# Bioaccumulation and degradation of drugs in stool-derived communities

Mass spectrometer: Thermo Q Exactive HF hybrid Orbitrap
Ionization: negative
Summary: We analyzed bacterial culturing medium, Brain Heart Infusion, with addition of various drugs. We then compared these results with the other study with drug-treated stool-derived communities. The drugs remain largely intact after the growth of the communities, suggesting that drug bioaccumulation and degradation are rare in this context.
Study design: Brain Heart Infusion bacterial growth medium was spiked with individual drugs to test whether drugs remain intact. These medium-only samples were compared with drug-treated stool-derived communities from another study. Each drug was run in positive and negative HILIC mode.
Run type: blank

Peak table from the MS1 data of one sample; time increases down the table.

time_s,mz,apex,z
30,193.0090,6.5e4,-
30,193.0503,6.5e4,-
30,272.9705,9.3e4,-
30,129.9356,6.9e4,-
30,299.0776,6.1e4,-
31,299.9192,2.0e5,-
31,155.0344,1.7e5,-
31,125.0236,1.4e5,-
31,175.0244,9.2e4,-
31,343.1020,7.5e4,-
31,244.9857,4.5e4,-
31,271.0827,2.0e5,-
31,301.2022,1.5e5,-
31,329.0859,1.3e5,-
31,401.1067,1.1e5,-
31,283.0822,1.0e5,-
31,91.0193,7.6e4,-
31,129.0298,7.4e4,-
31,303.1816,7.3e4,-
31,331.1023,5.9e4,-
31,287.0133,5.1e4,-
31,226.9784,4.9e4,-
31,235.0199,4.1e4,-
31,368.9994,3.6e4,-
32,256.1127,1.5e5,-
32,301.0384,8.7e4,-
32,287.1866,8.7e4,-
32,297.1532,6.7e4,-
32,170.9870,6.5e4,-
32,118.9918,5.8e4,-
32,288.1172,5.4e4,-
32,263.0141,4.6e4,-
32,390.8706,4.3e4,-
32,241.9888,2.5e5,1
32,229.0717,2.5e5,-
32,332.9916,2.3e5,-
32,217.0716,2.0e5,-
32,375.1297,1.6e5,-
32,216.9803,1.4e5,-
32,273.0596,1.3e5,-
32,447.0610,1.3e5,-
32,221.0666,1.2e5,-
32,341.1226,1.2e5,-
32,241.9523,9.4e4,-
32,445.1709,7.0e4,-
32,403.1228,6.9e4,-
32,345.1189,6.8e4,-
32,387.1285,6.5e4,-
32,353.9711,6.4e4,-
32,417.2135,5.8e4,-
32,445.0317,5.1e4,-
32,313.0117,5.1e4,-
33,299.9944,1.9e5,-
33,372.0515,1.3e5,-
33,419.0649,1.3e5,-
33,204.9720,1.2e5,-
33,303.9888,1.1e5,-
33,95.0242,8.7e4,-
33,231.0680,8.5e4,-
33,315.0176,8.1e4,-
33,295.0412,6.6e4,-
33,357.1187,5.3e4,-
33,304.9966,4.6e4,-
33,165.0000,4.1e4,-
33,171.0109,1.3e5,-
33,184.0658,1.0e5,-
33,301.0546,9.8e4,-
33,267.0874,8.7e4,-
33,349.1507,7.6e4,-
33,433.2083,5.8e4,-
33,85.0286,2.4e5,-
33,259.1553,2.1e5,-
33,259.0825,2.0e5,-
33,261.1345,1.4e5,-
33,203.1286,1.4e5,-
33,273.0074,1.1e5,-
33,255.0488,1.0e5,-
33,141.0162,8.2e4,-
33,379.0400,5.1e4,-
33,235.0035,5.0e4,-
33,404.9213,5.0e4,-
34,71.0129,1.3e5,-
34,147.9384,6.7e4,-
34,286.9862,2.2e5,-
34,327.9894,5.4e4,-
35,249.1531,2.7e5,-
35,164.0159,5.2e4,-
35,191.9279,6.2e4,-
35,190.8791,5.9e4,-
35,343.0215,4.3e4,-
35,109.0287,3.5e4,-
36,90.9327,4.9e4,-
36,323.1158,4.2e4,-
36,347.0070,4.1e4,-
36,375.0274,3.8e4,-
36,202.9646,2.1e5,-
36,369.1215,1.6e5,-
36,318.1244,1.5e5,-
36,401.0586,1.3e5,-
36,115.0757,1.2e5,-
36,257.0668,1.1e5,-
36,248.9620,8.1e4,-
36,188.9414,4.3e4,-
36,283.0017,4.0e4,-
36,348.8593,3.8e4,-
36,138.9869,4.8e4,-
36,433.0122,3.2e4,-
37,359.0965,1.9e5,-
37,308.0990,1.1e5,-
37,125.0237,8.7e4,-
37,262.0022,6.4e4,-
37,190.9319,5.8e4,-
37,345.0281,5.6e4,-
37,180.9726,4.5e4,-
37,313.0915,4.5e4,-
37,192.9925,4.2e4,-
37,147.0657,3.9e4,-
37,327.1086,3.9e4,-
37,274.1015,3.7e4,-
37,151.0007,3.7e4,-
37,401.0422,3.6e4,-
37,334.9981,3.4e4,-
37,123.0080,2.9e4,-
37,112.9638,1.6e5,-
37,138.9062,4.8e4,-
37,126.8803,4.7e4,-
37,269.0224,3.9e4,-
37,187.9284,3.0e4,-
37,110.0240,2.7e4,-
38,394.1734,9.4e4,-
38,315.8335,5.7e4,-
38,317.8305,3.7e4,-
38,349.0305,3.5e4,-
38,243.0065,3.5e4,-
38,150.0013,3.1e4,-
38,121.0400,2.7e4,-
38,131.0342,1.2e5,-
38,192.9325,3.4e4,-
38,137.0350,9.2e4,-
38,307.8562,7.6e4,-
38,182.8962,6.9e4,-
38,301.0019,4.4e4,-
38,125.0048,2.6e4,-
39,136.9091,1.1e5,-
39,239.9031,7.4e4,-
39,285.9087,7.2e4,-
39,194.9240,5.4e4,-
39,334.8637,4.5e4,-
39,233.9359,3.2e4,-
39,202.9286,3.2e4,-
39,276.9654,3.2e4,-
39,165.0222,3.0e4,-
39,103.9194,5.5e4,-
39,338.8595,5.4e4,-
39,248.8872,4.4e4,-
39,114.9333,3.4e4,-
40,140.9854,1.6e5,-
40,197.8895,1.2e5,-
40,233.9705,4.8e4,-
40,295.0211,3.6e4,-
40,110.9750,3.6e4,-
40,325.8624,3.4e4,-
40,383.0344,3.2e4,-
40,191.0558,1.1e5,-
40,101.0600,9.0e4,-
40,308.8640,3.9e4,-
40,186.9335,2.8e4,-
41,244.9755,1.5e5,-
41,197.9628,7.6e4,-
41,261.9658,4.7e4,-
41,172.8674,4.1e4,-
41,327.1087,4.0e4,-
41,248.9990,3.6e4,-
41,301.0484,3.1e4,-
41,435.0276,2.9e4,-
41,421.0131,2.5e4,-
41,258.9160,2.3e5,-
41,248.9219,1.5e5,-
41,340.8359,1.0e5,-
41,109.0099,6.0e4,-
41,265.0108,4.6e4,-
41,123.0080,3.8e4,-
41,312.1724,3.5e4,-
41,293.0061,3.3e4,-
41,379.0224,2.9e4,-
41,180.8992,2.1e5,-
41,386.8416,1.7e5,-
41,146.9653,1.7e5,-
41,224.9087,1.3e5,-
41,302.9812,1.2e5,-
41,163.9282,1.1e5,-
41,141.8674,9.0e4,-
41,168.8865,8.5e4,-
41,335.8912,5.9e4,-
41,199.8047,4.1e4,-
41,153.8994,3.5e4,-
42,292.8965,7.3e4,-
42,275.9062,6.7e4,-
42,281.0050,4.3e4,-
42,129.9751,4.3e4,-
42,261.0779,4.1e4,-
42,195.9055,4.0e4,-
42,185.0026,4.0e4,-
42,145.9229,3.9e4,-
42,119.0243,3.5e4,-
42,241.8990,2.6e5,-
42,216.8768,2.5e5,-
42,191.8547,9.9e4,-
42,212.8844,5.4e4,-
42,225.0380,4.2e4,-
42,376.8126,4.0e4,-
42,194.9051,4.0e4,-
42,285.0000,3.9e4,-
42,326.9035,3.2e4,-
42,228.9903,2.5e4,-
42,265.8775,1.3e5,-
42,85.0286,1.0e5,-
42,433.0316,4.1e4,-
42,293.0251,3.9e4,-
42,366.8573,3.6e4,-
43,143.8645,7.1e4,-
43,185.8653,6.5e4,-
43,111.0080,2.2e5,-
43,189.0401,1.8e5,-
43,339.0210,9.0e4,-
43,170.8703,6.6e4,-
43,219.8452,3.3e4,-
43,188.9488,1.8e5,-
43,157.0111,6.7e4,-
43,145.9301,4.4e4,-
43,369.0193,4.3e4,-
43,128.0093,3.9e4,-
44,222.9998,7.3e4,-
44,276.9922,6.1e4,-
44,238.8583,5.9e4,-
44,259.8164,5.5e4,-
44,357.0180,4.3e4,-
44,127.0506,4.3e4,-
44,355.0032,3.1e4,-
44,226.9783,8.2e4,-
44,219.0085,5.4e4,-
44,153.0299,5.2e4,-
44,79.9564,4.6e4,-
44,269.0421,4.3e4,-
44,190.8818,4.2e4,-
44,180.0272,4.0e4,-
45,159.0293,2.0e5,-
45,97.0287,8.7e4,-
45,524.9256,6.2e4,-
45,187.0608,2.4e5,-
45,291.2003,1.8e5,-
45,377.1802,1.6e5,-
45,165.0188,1.4e5,-
45,487.9510,7.6e4,-
45,285.0172,6.6e4,-
45,427.0411,5.9e4,-
45,365.0073,3.7e4,-
45,281.0255,8.9e4,-
45,337.9715,7.1e4,-
45,345.0379,6.5e4,-
45,319.2313,6.4e4,-
45,139.0142,6.1e4,-
45,405.9322,5.9e4,-
45,445.0318,5.8e4,-
45,317.0231,5.6e4,-
45,132.9228,4.8e4,-
45,415.0411,4.3e4,-
46,209.0039,2.2e5,-
46,230.9598,1.9e5,-
46,191.0134,1.7e5,-
46,337.1067,1.4e5,-
46,305.2157,1.4e5,-
46,197.8076,1.2e5,-
46,347.9181,1.1e5,-
46,307.0027,9.0e4,-
46,403.9353,8.5e4,-
46,237.0356,7.9e4,-
46,90.9875,7.7e4,-
46,189.0175,7.7e4,-
46,182.0065,7.6e4,-
46,397.0302,7.6e4,-
46,341.0046,6.9e4,-
46,335.0149,6.9e4,-
46,413.0253,6.9e4,-
46,347.0168,6.4e4,-
46,220.9306,6.1e4,-
46,368.9994,5.4e4,-
46,386.9713,5.3e4,-
46,356.9995,4.1e4,-
46,369.0445,2.2e5,-
46,113.0236,2.1e5,-
46,140.9852,1.6e5,-
46,194.9882,1.5e5,-
46,346.0031,1.3e5,-
46,419.0339,6.9e4,-
46,82.0699,5.7e4,-
47,469.0986,9.9e4,-
47,149.0024,9.0e4,-
47,91.0193,8.7e4,-
47,247.0820,8.6e4,-
47,252.0732,7.5e4,-
47,243.0381,6.6e4,-
47,142.9954,6.5e4,-
47,337.0126,6.2e4,-
47,253.0306,5.3e4,-
47,122.0240,5.2e4,-
47,334.9971,5.0e4,-
47,102.0188,4.2e4,-
47,399.0281,4.1e4,-
47,268.0601,2.3e5,-
47,111.0192,2.3e5,-
47,215.0560,2.0e5,-
47,159.0070,2.0e5,-
47,459.0658,1.5e5,-
47,113.0055,1.4e5,-
47,261.0981,1.2e5,-
47,171.0068,1.1e5,-
47,313.0319,8.7e4,-
47,328.0158,7.1e4,-
47,361.0121,6.5e4,-
47,375.0276,4.8e4,-
48,176.9975,2.6e5,-
48,184.1289,1.8e5,-
48,138.0190,1.2e5,-
48,173.0027,1.2e5,-
48,96.9593,1.1e5,-
48,387.0266,9.9e4,-
48,136.0699,9.3e4,-
48,353.0246,9.3e4,-
48,279.0849,9.0e4,-
48,147.0656,7.6e4,-
48,109.0400,7.5e4,-
48,308.9985,7.2e4,-
48,492.0365,6.7e4,-
48,222.9833,6.5e4,-
48,138.0855,6.4e4,-
48,111.0080,6.1e4,-
48,128.0609,5.9e4,-
48,112.9632,2.7e5,-
48,182.3882,2.7e5,-
48,199.0608,1.6e5,-
48,327.0174,1.5e5,-
48,450.0945,1.3e5,-
48,267.0441,1.1e5,-
48,91.7927,1.1e5,-
48,82.0700,1.1e5,-
48,381.0197,9.4e4,-
48,325.0731,8.8e4,-
48,339.2002,8.8e4,-
48,175.0018,8.6e4,-
48,343.0214,6.8e4,-
48,221.0240,6.7e4,-
48,369.0358,6.1e4,-
48,379.0230,5.8e4,-
48,246.0780,2.7e5,-
48,421.0915,1.6e5,-
48,245.0666,1.6e5,-
48,405.1280,1.4e5,-
48,100.0032,1.4e5,-
48,315.0277,1.2e5,-
48,267.0098,1.1e5,-
48,247.0014,1.1e5,-
48,146.9868,1.0e5,-
48,301.9818,9.4e4,-
48,319.0572,9.3e4,-
48,429.0651,9.0e4,-
48,535.0843,9.0e4,-
48,91.7943,8.8e4,-
48,72.9922,8.8e4,-
48,289.0932,8.6e4,-
48,465.1016,8.6e4,-
48,673.1699,8.2e4,-
48,320.9809,8.1e4,-
48,254.9898,8.0e4,-
48,253.0107,7.6e4,-
48,395.0344,7.5e4,-
48,217.0129,7.1e4,-
48,285.0371,6.3e4,-
48,429.0369,5.9e4,-
48,385.0128,5.3e4,-
48,142.9919,5.2e4,-
48,171.1024,5.2e4,-
48,463.0222,4.2e4,-
49,113.0067,2.4e5,-
49,115.0393,2.4e5,-
49,204.9927,1.1e5,-
49,207.0084,1.0e5,-
49,235.0036,9.8e4,-
49,205.0088,9.4e4,-
49,82.9532,9.1e4,-
49,327.0687,8.8e4,-
49,249.0190,8.4e4,-
49,155.0119,7.2e4,-
49,301.0486,7.0e4,-
49,187.1083,6.3e4,-
49,351.0287,6.2e4,-
49,339.8385,6.2e4,-
49,387.0106,6.2e4,-
49,271.0013,5.6e4,-
49,252.9941,5.3e4,-
